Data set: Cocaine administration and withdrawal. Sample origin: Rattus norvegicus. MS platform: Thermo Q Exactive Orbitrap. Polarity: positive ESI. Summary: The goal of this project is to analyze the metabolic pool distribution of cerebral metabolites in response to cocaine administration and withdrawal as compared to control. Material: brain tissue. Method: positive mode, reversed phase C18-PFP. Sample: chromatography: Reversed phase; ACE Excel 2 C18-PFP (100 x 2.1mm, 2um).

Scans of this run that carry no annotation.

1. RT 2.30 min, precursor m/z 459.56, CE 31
strong (>30%): 450.51 446.08 156.08 368.00 443.11
medium (5-30%): 427.17 377.13 412.31 443.75 459.77 438.20 368.83 341.22 395.35
weak (<5%): 349.27 439.99 427.98 406.77 416.32 441.23 362.21 397.29 413.14

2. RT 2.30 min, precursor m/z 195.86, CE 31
strong (>30%): 163.90
weak (<5%): 178.09 177.09

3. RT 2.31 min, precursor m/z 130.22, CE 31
strong (>30%): 74.13 130.14
medium (5-30%): 57.13 84.18 112.06 102.19
weak (<5%): 110.90 83.09 75.19

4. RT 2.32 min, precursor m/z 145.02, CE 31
strong (>30%): 85.11 127.10
medium (5-30%): 126.12 86.18 98.10
weak (<5%): 103.20 99.15 116.15 101.01

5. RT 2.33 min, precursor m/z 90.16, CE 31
strong (>30%): 72.17 62.01
medium (5-30%): 61.18 71.53 60.35 73.09

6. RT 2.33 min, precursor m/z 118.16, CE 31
strong (>30%): 72.10

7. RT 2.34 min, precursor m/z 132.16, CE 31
strong (>30%): 86.14
weak (<5%): 75.19 74.12

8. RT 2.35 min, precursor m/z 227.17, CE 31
strong (>30%): 209.17
weak (<5%): 100.15

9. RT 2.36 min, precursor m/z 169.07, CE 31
strong (>30%): 151.11 141.14 136.99
medium (5-30%): 123.15 150.18 152.08 109.08 107.07 124.11 140.19 125.09
weak (<5%): 136.18 95.12 111.20 154.85

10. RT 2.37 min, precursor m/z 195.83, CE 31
strong (>30%): 163.92
weak (<5%): 178.00 177.09

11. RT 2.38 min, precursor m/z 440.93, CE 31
strong (>30%): 340.84
medium (5-30%): 431.89 201.10

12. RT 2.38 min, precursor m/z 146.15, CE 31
strong (>30%): 85.11 127.06
medium (5-30%): 86.18 128.17 129.08 103.16
weak (<5%): 118.16 99.05

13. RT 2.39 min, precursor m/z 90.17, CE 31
strong (>30%): 72.05 62.03
medium (5-30%): 61.28 59.13
weak (<5%): 60.16 73.28

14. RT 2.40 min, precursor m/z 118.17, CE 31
strong (>30%): 72.22

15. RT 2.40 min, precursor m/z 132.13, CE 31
strong (>30%): 86.23

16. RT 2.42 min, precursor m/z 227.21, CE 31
strong (>30%): 209.22
weak (<5%): 100.16

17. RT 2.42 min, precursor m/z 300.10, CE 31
strong (>30%): 283.17

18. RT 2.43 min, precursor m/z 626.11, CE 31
strong (>30%): 575.23 480.28
medium (5-30%): 576.27 617.00 481.35 363.15
weak (<5%): 306.23 325.16 542.00 577.34 267.18

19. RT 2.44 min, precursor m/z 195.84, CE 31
strong (>30%): 163.97
weak (<5%): 178.06 177.04

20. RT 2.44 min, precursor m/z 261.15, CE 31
strong (>30%): 132.12
medium (5-30%): 86.22 244.09 243.13
weak (<5%): 198.20

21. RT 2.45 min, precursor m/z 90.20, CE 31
strong (>30%): 72.14 62.05
medium (5-30%): 61.13 73.13 89.85

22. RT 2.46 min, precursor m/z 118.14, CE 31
strong (>30%): 72.10

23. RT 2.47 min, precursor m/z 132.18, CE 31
strong (>30%): 86.09

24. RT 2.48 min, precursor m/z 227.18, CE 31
strong (>30%): 209.18
medium (5-30%): 100.17

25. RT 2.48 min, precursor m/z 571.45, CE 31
strong (>30%): 460.61 452.29 438.42
medium (5-30%): 452.94 525.81 443.61 402.70
weak (<5%): 439.46 403.45

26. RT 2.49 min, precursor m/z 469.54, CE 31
strong (>30%): 448.88 457.71
medium (5-30%): 189.11 402.45 442.70 446.22 161.16
weak (<5%): 286.11 317.39 450.02 406.99 304.17 416.19

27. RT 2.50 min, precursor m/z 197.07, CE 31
strong (>30%): 179.00
medium (5-30%): 151.19 169.17 163.97

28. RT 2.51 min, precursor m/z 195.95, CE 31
strong (>30%): 163.97 178.08 169.23
medium (5-30%): 177.27 180.18 70.09 179.09 150.22 152.15 141.28
weak (<5%): 167.17 89.17 151.13 168.14 124.16 133.20

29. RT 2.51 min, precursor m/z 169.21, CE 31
strong (>30%): 151.15
weak (<5%): 152.18

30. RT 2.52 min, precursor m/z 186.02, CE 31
strong (>30%): 169.11 110.11 167.10 168.04
medium (5-30%): 111.11 170.13 140.07 158.22 157.10 126.20 139.16 123.25
weak (<5%): 143.11 138.37

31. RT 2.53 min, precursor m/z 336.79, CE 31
strong (>30%): 295.20 290.09 319.13 309.31
medium (5-30%): 292.18 278.16 318.12 310.18 293.19 320.07 291.14 308.16 321.05 264.20 294.03 265.09 304.24 188.16 263.13 194.40 306.21 313.80 307.07 277.15 275.15 137.20 305.07 321.99 266.36
weak (<5%): 196.26 273.47 279.28 242.31 316.30 224.18 296.00

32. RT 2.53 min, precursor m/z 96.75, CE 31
strong (>30%): 69.25 79.05 55.35
medium (5-30%): 53.18

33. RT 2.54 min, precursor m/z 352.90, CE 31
strong (>30%): 311.23 216.06 213.99 215.04 294.11
medium (5-30%): 335.21 232.12 334.18 233.97 204.15 123.21 202.05 217.14 336.22 185.18 203.02 169.20 317.24 292.37 213.10 308.26 282.16 328.94 309.09 295.33 322.18 233.07 296.32 324.02 305.21 337.59 344.20 162.10 326.32 277.27 333.29

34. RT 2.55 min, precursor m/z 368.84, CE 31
strong (>30%): 185.18 338.13 339.14
medium (5-30%): 341.23 324.20 323.19 184.36 337.04 360.61 340.10 353.41 351.15 325.34 350.06 110.10 342.08 297.40 298.16 369.05 298.89 322.10 281.05 211.30
weak (<5%): 348.05 326.39 352.35 362.32 306.27 312.19 295.15 233.03 313.41 171.99 294.41 355.31 135.06

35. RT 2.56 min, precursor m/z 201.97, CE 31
strong (>30%): 159.19 184.09 185.12
medium (5-30%): 183.09 142.16 129.07 160.12 156.10 143.22 127.17 155.17 157.06 158.48 111.06 173.15 109.10 174.21
weak (<5%): 76.11 175.19 141.06

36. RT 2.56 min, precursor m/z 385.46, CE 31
strong (>30%): 366.31 367.17 252.15 256.08 341.19 257.04 255.21 368.16 338.22 376.09 342.13 339.04 340.16 237.91 354.07 175.08 253.28
medium (5-30%): 205.03 385.17 348.45 248.89 369.05 247.13 299.15 357.23 356.38 239.99 231.14 297.98 321.35 254.36 239.03 323.07 350.20 313.73 328.17

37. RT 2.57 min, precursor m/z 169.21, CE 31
strong (>30%): 151.09
medium (5-30%): 150.13
weak (<5%): 152.10

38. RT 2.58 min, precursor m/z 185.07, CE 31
strong (>30%): 110.09 167.07
medium (5-30%): 109.19

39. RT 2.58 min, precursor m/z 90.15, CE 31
strong (>30%): 61.94 72.12
weak (<5%): 61.07 73.04 90.19

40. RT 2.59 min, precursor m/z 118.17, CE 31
strong (>30%): 72.21
